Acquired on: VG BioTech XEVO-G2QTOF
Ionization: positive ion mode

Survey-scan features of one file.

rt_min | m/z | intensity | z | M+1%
0.15 | 97.968 | 7.3e1 | - | -
0.30 | 97.971 | 5.1e1 | - | -
0.31 | 141.958 | 4.1e1 | - | -
1.35 | 82.029 | 1.7e2 | - | -
1.58 | 146.081 | 4.1e1 | - | -
1.77 | 93.068 | 1.4e2 | - | -
1.82 | 121.064 | 2.3e3 | - | -
2.04 | 151.074 | 1.8e3 | - | -
2.04 | 91.054 | 3.0e2 | - | -
2.25 | 149.057 | 9.9e1 | - | -
2.29 | 120.081 | 3.3e2 | - | -
2.69 | 265.153 | 1.1e3 | 1 | 14
2.69 | 117.033 | 5.0e2 | - | -
2.70 | 145.029 | 6.3e2 | - | -
2.70 | 89.108 | 4.7e1 | - | -
2.71 | 177.054 | 9.9e2 | 1 | 16
2.71 | 149.062 | 6.1e1 | - | -
2.92 | 265.152 | 4.0e2 | - | -
2.92 | 117.036 | 1.2e2 | - | -
3.05 | 758.219 | 7.4e2 | - | -
3.08 | 287.054 | 1.8e3 | - | -
3.11 | 163.038 | 2.3e3 | - | -
3.35 | 590.272 | 7.8e1 | - | -
3.47 | 207.137 | 6.9e2 | - | -
3.54 | 105.069 | 4.4e1 | - | -
3.76 | 295.095 | 8.0e1 | - | -
3.81 | 412.216 | 2.0e2 | - | -
3.82 | 145.048 | 8.0e1 | - | -
3.93 | 303.049 | 3.5e3 | - | -
3.93 | 229.043 | 1.8e2 | - | -
3.95 | 305.051 | 1.3e2 | - | -
4.22 | 287.056 | 2.9e3 | - | -
4.44 | 122.026 | 1.1e2 | - | -
4.46 | 606.275 | 5.6e2 | - | -
4.58 | 607.277 | 1.6e3 | - | -
4.60 | 590.226 | 1.2e2 | - | -
4.61 | 283.169 | 2.3e3 | - | -
4.61 | 404.188 | 2.2e3 | - | -
4.61 | 422.198 | 2.0e3 | - | -
4.61 | 169.086 | 1.5e3 | - | -
4.61 | 572.269 | 1.5e3 | - | -
4.61 | 263.142 | 9.5e2 | - | -
4.61 | 173.097 | 9.4e2 | - | -
4.61 | 261.131 | 3.8e2 | - | -
4.61 | 149.096 | 3.2e2 | - | -
4.61 | 211.112 | 2.1e2 | - | -
4.61 | 125.062 | 1.8e2 | - | -
4.61 | 147.081 | 1.3e2 | - | -
4.61 | 170.093 | 1.3e2 | - | -
4.61 | 125.056 | 7.6e1 | - | -
4.61 | 225.122 | 7.1e1 | - | -
4.62 | 590.277 | 9.4e3 | 1 | 34
4.62 | 171.079 | 7.4e2 | - | -
4.62 | 123.080 | 2.6e2 | - | -
4.62 | 125.094 | 2.2e2 | - | -
4.62 | 397.226 | 6.5e1 | - | -
4.62 | 536.242 | 6.1e1 | - | -
4.64 | 574.290 | 1.3e2 | - | -
4.64 | 237.131 | 9.6e1 | - | -
4.64 | 153.088 | 4.0e1 | - | -
4.65 | 573.278 | 5.0e2 | - | -
4.65 | 574.270 | 1.9e2 | - | -
4.73 | 169.088 | 4.3e2 | - | -
4.87 | 81.071 | 8.5e1 | - | -
4.88 | 175.149 | 4.9e2 | - | -
4.88 | 119.085 | 2.3e2 | - | -
4.88 | 123.079 | 2.0e2 | - | -
4.88 | 133.099 | 1.9e2 | - | -
4.88 | 109.067 | 8.4e1 | - | -
4.88 | 121.101 | 5.8e1 | - | -
4.90 | 109.100 | 6.2e2 | - | -
4.90 | 95.084 | 2.0e2 | - | -
4.90 | 105.068 | 7.7e1 | - | -
4.91 | 194.164 | 5.9e1 | - | -
4.92 | 107.085 | 1.2e2 | - | -
4.98 | 123.074 | 3.8e1 | - | -
4.99 | 420.182 | 6.1e2 | - | -
4.99 | 299.166 | 2.9e2 | - | -
4.99 | 122.024 | 1.6e2 | - | -
4.99 | 423.290 | 1.3e2 | - | -
5.01 | 438.197 | 8.8e2 | - | -
5.03 | 123.082 | 8.6e1 | - | -
5.23 | 572.268 | 1.3e2 | - | -
5.24 | 590.279 | 3.4e3 | - | -
5.25 | 122.025 | 8.3e2 | - | -
5.25 | 171.080 | 1.1e2 | - | -
5.25 | 143.085 | 4.1e1 | - | -
5.27 | 301.180 | 2.9e2 | - | -
5.37 | 486.236 | 6.0e1 | - | -
5.39 | 169.085 | 1.5e3 | - | -
5.39 | 449.229 | 3.0e2 | - | -
5.39 | 467.243 | 2.4e2 | - | -
5.39 | 529.178 | 1.2e2 | - | -
5.40 | 583.220 | 8.7e2 | 1 | 48
5.40 | 485.254 | 5.2e2 | - | -
5.40 | 503.268 | 4.2e2 | 1 | 34
5.40 | 170.085 | 1.0e2 | - | -
5.41 | 503.253 | 2.0e2 | - | -
5.41 | 125.059 | 1.1e2 | - | -
5.43 | 125.095 | 1.8e2 | - | -
5.51 | 123.079 | 2.6e2 | - | -
5.59 | 169.085 | 4.8e2 | - | -
5.74 | 423.288 | 7.7e2 | 1 | 29
5.74 | 157.098 | 1.7e2 | - | -
5.77 | 425.315 | 5.0e1 | - | -
6.26 | 169.083 | 9.2e1 | - | -
6.72 | 423.294 | 2.6e2 | 1 | 36
6.72 | 689.365 | 1.4e2 | - | -
6.73 | 405.284 | 1.6e2 | - | -
6.89 | 123.080 | 1.7e2 | - | -
6.89 | 125.095 | 1.1e2 | - | -
6.91 | 469.260 | 1.1e3 | - | -
6.91 | 169.085 | 6.2e2 | - | -
7.13 | 435.246 | 6.3e1 | - | -
7.15 | 285.190 | 1.0e2 | - | -
8.54 | 184.073 | 3.4e2 | - | -
10.97 | 124.112 | 1.6e2 | - | -
11.73 | 142.122 | 2.6e2 | - | -
11.73 | 101.069 | 5.6e1 | - | -
12.11 | 147.931 | 1.6e2 | - | -
12.14 | 149.929 | 2.0e2 | - | -
12.31 | 147.928 | 1.7e2 | - | -
12.37 | 149.924 | 7.1e1 | - | -
12.46 | 147.933 | 1.2e2 | - | -
12.46 | 108.905 | 5.2e1 | - | -
12.50 | 106.905 | 7.8e1 | - | -
12.54 | 147.929 | 1.9e2 | - | -
12.69 | 142.121 | 1.9e2 | - | -
13.33 | 141.958 | 5.7e1 | - | -
13.33 | 97.970 | 3.7e1 | - | -
13.46 | 141.958 | 8.3e1 | - | -
13.60 | 97.968 | 1.2e2 | - | -
13.61 | 141.956 | 1.0e2 | - | -
13.67 | 141.959 | 1.3e2 | - | -
13.76 | 141.955 | 1.1e2 | - | -
13.83 | 141.959 | 1.7e2 | - | -
13.89 | 97.967 | 2.0e2 | - | -
13.94 | 141.965 | 5.0e1 | - | -
14.09 | 141.959 | 8.2e1 | - | -
14.10 | 141.961 | 5.7e1 | - | -
14.19 | 141.958 | 1.2e2 | - | -
14.45 | 141.955 | 8.9e1 | - | -
14.50 | 97.968 | 1.0e2 | - | -
14.53 | 141.961 | 3.4e1 | - | -
14.55 | 141.955 | 9.1e1 | - | -
14.60 | 141.955 | 8.6e1 | - | -
14.65 | 97.972 | 5.4e1 | - | -
14.80 | 97.967 | 1.4e2 | - | -
14.88 | 96.962 | 3.8e1 | - | -
14.93 | 141.956 | 6.1e1 | - | -
14.94 | 97.964 | 4.9e1 | - | -
